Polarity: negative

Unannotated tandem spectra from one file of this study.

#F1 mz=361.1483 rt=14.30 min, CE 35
- S [>33%]: 113.035, 175.041, 185.099
- M [8-33%]: 141.105, 193.053
- W [<8%]: 95.023, 114.038, 157.029, 176.045, 185.135, 186.103, 249.086, 343.172

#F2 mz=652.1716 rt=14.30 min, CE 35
- S [>33%]: 608.144
- M [8-33%]: 564.117, 609.146
- W [<8%]: 520.091, 565.121

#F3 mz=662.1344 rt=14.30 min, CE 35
- S [>33%]: 626.156
- M [8-33%]: 627.159
- W [<8%]: 643.294

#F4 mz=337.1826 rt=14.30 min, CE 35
- S [>33%]: 319.170
- M [8-33%]: 113.035, 157.029, 277.155, 292.041, 320.174
- W [<8%]: 129.031, 175.041, 217.002, 261.159, 268.893, 268.999, 275.176, 278.159

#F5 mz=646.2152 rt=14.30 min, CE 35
- S [>33%]: 556.218, 601.216, 602.223
- M [8-33%]: 471.244, 557.224, 603.227
- W [<8%]: 325.903, 528.187, 565.677, 566.145, 585.276, 600.208, 610.088, 629.266

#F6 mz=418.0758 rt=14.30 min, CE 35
- S [>33%]: 372.069
- M [8-33%]: 350.088, 373.073

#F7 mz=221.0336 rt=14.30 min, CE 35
- S [>33%]: 79.965, 80.973, 141.069, 193.036
- M [8-33%]: 101.070, 113.071, 139.053
- W [<8%]: 85.074, 96.969, 111.055, 142.072, 148.969, 165.038, 177.072, 177.109, 177.930, 194.039, 203.090

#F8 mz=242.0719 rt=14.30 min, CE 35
- S [>33%]: 124.018
- W [<8%]: 163.055, 174.972

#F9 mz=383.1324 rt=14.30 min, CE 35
- S [>33%]: 207.083
- W [<8%]: 113.034, 175.041, 208.086, 253.114, 314.978

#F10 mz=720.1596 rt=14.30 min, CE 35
- S [>33%]: 652.170
- M [8-33%]: 653.173

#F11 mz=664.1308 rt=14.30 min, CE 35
- S [>33%]: 626.156, 628.153
- M [8-33%]: 627.159, 629.156

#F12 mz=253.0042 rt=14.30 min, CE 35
- S [>33%]: 227.022
- M [8-33%]: 187.026
- W [<8%]: 209.103, 228.026, 237.985
